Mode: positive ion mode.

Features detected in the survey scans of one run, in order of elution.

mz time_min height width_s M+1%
645.627 14.38 7.1e0 4 -
506.469 14.39 9.1e0 5 -
140.959 14.39 9.1e0 8 -
149.027 14.39 7.1e0 6 -
223.993 14.40 2.3e1 6 -
110.018 14.40 1.6e1 6 -
562.540 14.40 1.0e1 3 -
605.585 14.40 9.1e0 5 -
186.986 14.41 2.9e1 3 -
182.189 14.41 1.5e1 4 -
399.305 14.41 1.4e1 6 -
590.562 14.41 1.2e1 5 -
578.570 14.41 8.1e0 5 -
624.642 14.42 1.6e1 5 -
113.965 14.42 1.6e1 9 -
100.959 14.42 8.2e0 7 -
494.462 14.43 1.5e1 3 -
490.447 14.43 1.0e1 6 -
600.572 14.43 7.4e0 5 -
101.008 14.43 1.6e1 2 -
662.654 14.43 1.0e1 5 -
566.560 14.44 1.4e1 3 -
291.883 14.44 8.1e0 3 -
357.258 14.44 8.1e0 5 -
101.510 14.45 1.8e1 11 -
588.559 14.45 1.8e1 8 -
546.494 14.45 9.1e0 5 -
644.616 14.45 8.1e0 7 -
442.463 14.46 1.0e1 4 -
480.465 14.47 1.4e1 6 -
102.129 14.47 9.1e0 5 -
632.613 14.48 1.3e1 4 -
182.967 14.49 4.2e1 15 -
100.016 14.49 1.8e1 3 -
592.581 14.49 1.3e1 3 -
256.922 14.49 1.2e1 6 -
369.191 14.49 1.2e1 4 -
245.888 14.49 3.4e1 7 -
494.484 14.49 1.6e1 5 -
618.588 14.49 1.2e1 6 -
156.990 14.50 1.1e1 7 -
438.401 14.50 1.0e1 4 -
182.196 14.50 9.1e0 3 -
355.285 14.50 7.2e0 3 -
522.499 14.51 1.2e1 5 -
452.412 14.51 1.1e1 3 -
674.669 14.51 7.4e0 8 -
478.450 14.52 1.4e1 4 -
607.602 14.52 8.1e0 5 -
110.017 14.53 1.9e1 9 -
113.522 14.53 8.1e0 5 -
161.975 14.53 7.1e0 6 -
140.996 14.54 4.9e1 21 -
591.561 14.54 9.1e0 4 -
378.348 14.54 9.1e0 5 -
182.966 14.54 4.4e1 11 -
538.519 14.54 1.7e1 5 -
604.586 14.54 1.6e1 7 -
578.569 14.54 1.6e1 7 -
616.587 14.54 1.5e1 6 -
590.561 14.54 1.0e1 3 -
380.336 14.54 1.0e1 9 -
109.519 14.54 9.1e0 4 -
534.506 14.55 1.5e1 9 -
530.473 14.55 1.0e1 5 -
142.993 14.56 2.7e1 4 -
521.496 14.56 9.1e0 5 -
678.681 14.56 9.0e0 5 -
586.541 14.56 8.1e0 4 -
160.986 14.56 7.1e0 5 -
580.586 14.58 1.7e1 8 -
113.962 14.58 1.6e1 6 -
114.013 14.58 1.2e1 13 -
492.463 14.59 1.6e1 5 -
538.542 14.59 1.4e1 4 -
101.012 14.59 1.3e1 6 -
188.978 14.59 9.1e0 6 -
103.961 14.59 7.1e0 3 -
284.918 14.60 3.7e1 6 -
110.021 14.60 1.8e1 4 -
523.520 14.60 8.1e0 4 -
145.959 14.60 3.0e1 15 -
550.540 14.60 1.6e1 2 -
101.009 14.60 1.3e1 5 -
646.635 14.60 1.1e1 4 -
245.881 14.61 2.8e1 3 -
142.997 14.61 1.8e1 4 -
582.604 14.61 1.5e1 4 -
715.189 14.62 8.1e0 6 -
186.989 14.63 2.9e1 4 -
539.201 14.63 2.4e1 3 -
101.507 14.64 1.6e1 9 -
636.658 14.64 1.5e1 4 -
114.017 14.64 1.4e1 11 -
560.524 14.64 1.1e1 5 -
594.602 14.65 2.1e1 4 -
552.552 14.65 2.1e1 17 -
527.557 14.65 8.1e0 4 -
468.448 14.65 2.1e1 3 -
271.098 14.65 1.0e1 4 -
508.478 14.66 2.2e1 5 -
624.638 14.66 1.9e1 2 -
532.493 14.66 1.6e1 3 56
565.556 14.66 1.5e1 4 -
648.656 14.66 1.5e1 10 -
610.632 14.66 1.5e1 9 -
454.449 14.66 1.1e1 7 -
284.916 14.67 3.0e1 5 -
566.567 14.67 2.1e1 6 -
494.474 14.67 1.8e1 3 -
659.304 14.67 1.6e1 4 -
111.975 14.67 7.1e0 5 -
608.611 14.68 1.9e1 5 -
562.544 14.68 1.4e1 5 -
246.880 14.68 7.1e0 5 -
618.588 14.69 1.3e1 5 -
498.513 14.69 9.1e0 5 -
522.499 14.70 1.8e1 5 -
113.968 14.70 1.3e1 6 -
602.571 14.70 9.1e0 7 -
156.996 14.71 1.2e1 4 -
102.132 14.71 1.1e1 13 -
600.564 14.71 1.0e1 6 -
183.969 14.71 7.1e0 4 -
270.104 14.71 3.1e1 5 -
608.629 14.71 1.7e1 4 -
532.510 14.71 1.4e1 4 -
258.909 14.71 8.7e0 4 -
505.262 14.72 3.6e1 4 -
241.884 14.72 2.1e1 4 -
594.592 14.72 1.6e1 3 -
569.591 14.72 8.1e0 5 -
603.561 14.72 7.1e0 4 -
245.887 14.73 3.2e1 5 -
592.579 14.73 2.0e1 6 -
480.464 14.73 1.9e1 4 -
540.207 14.73 1.1e1 4 -
250.872 14.73 9.1e0 4 -
567.590 14.74 1.4e1 3 -
539.556 14.74 1.2e1 4 -
662.668 14.75 1.3e1 5 -
336.320 14.75 9.7e0 5 -
584.636 14.75 8.1e0 3 -
186.980 14.76 4.3e1 4 -
574.534 14.76 1.7e1 7 -
572.499 14.76 1.3e1 5 -
546.503 14.76 1.6e1 9 -
182.194 14.76 1.3e1 4 -
270.099 14.77 3.5e1 9 -
507.479 14.77 1.0e1 7 -
137.965 14.77 9.1e0 3 -
101.965 14.77 8.1e0 4 -
223.995 14.78 2.9e1 5 -
552.574 14.78 1.7e1 6 -
522.506 14.79 2.9e1 6 -
113.965 14.79 1.2e1 4 -
504.467 14.79 1.1e1 4 -
565.556 14.79 1.1e1 4 -
715.210 14.79 9.1e0 5 -
505.261 14.80 5.7e1 4 -
580.590 14.80 2.4e1 3 -
562.529 14.80 2.4e1 8 -
185.985 14.80 1.0e1 6 -
673.643 14.80 8.1e0 6 -
479.452 14.80 8.1e0 3 -
140.997 14.81 5.1e1 14 -
628.563 14.81 1.3e1 7 -
508.486 14.82 2.8e1 6 -
594.614 14.82 2.3e1 5 -
144.988 14.82 2.2e1 7 -
286.918 14.82 2.1e1 7 -
605.591 14.82 1.6e1 4 -
928.243 14.82 9.7e0 4 -
608.613 14.82 2.2e1 6 -
678.698 14.82 1.2e1 7 -
532.499 14.83 2.5e1 4 -
566.569 14.83 2.4e1 9 -
560.535 14.83 1.8e1 5 -
102.134 14.83 1.3e1 3 -
140.998 14.84 5.6e1 10 -
576.557 14.84 2.2e1 4 -
632.618 14.84 1.9e1 10 -
658.621 14.84 1.5e1 4 -
578.211 14.84 1.3e1 3 -
586.536 14.84 1.2e1 3 -
672.653 14.84 1.1e1 7 -
927.263 14.84 8.1e0 4 -
622.620 14.85 1.6e1 3 -
690.689 14.85 1.0e1 4 -
552.546 14.86 2.9e1 9 -
494.480 14.86 2.8e1 8 -
453.782 14.86 1.7e1 3 -
338.348 14.86 1.6e1 7 -
182.194 14.86 1.1e1 7 -
619.585 14.86 9.1e0 5 -
313.272 14.87 2.3e1 4 -
646.635 14.87 2.0e1 6 -
604.587 14.87 2.0e1 7 -
271.099 14.87 1.6e1 4 -
593.611 14.87 1.2e1 5 -
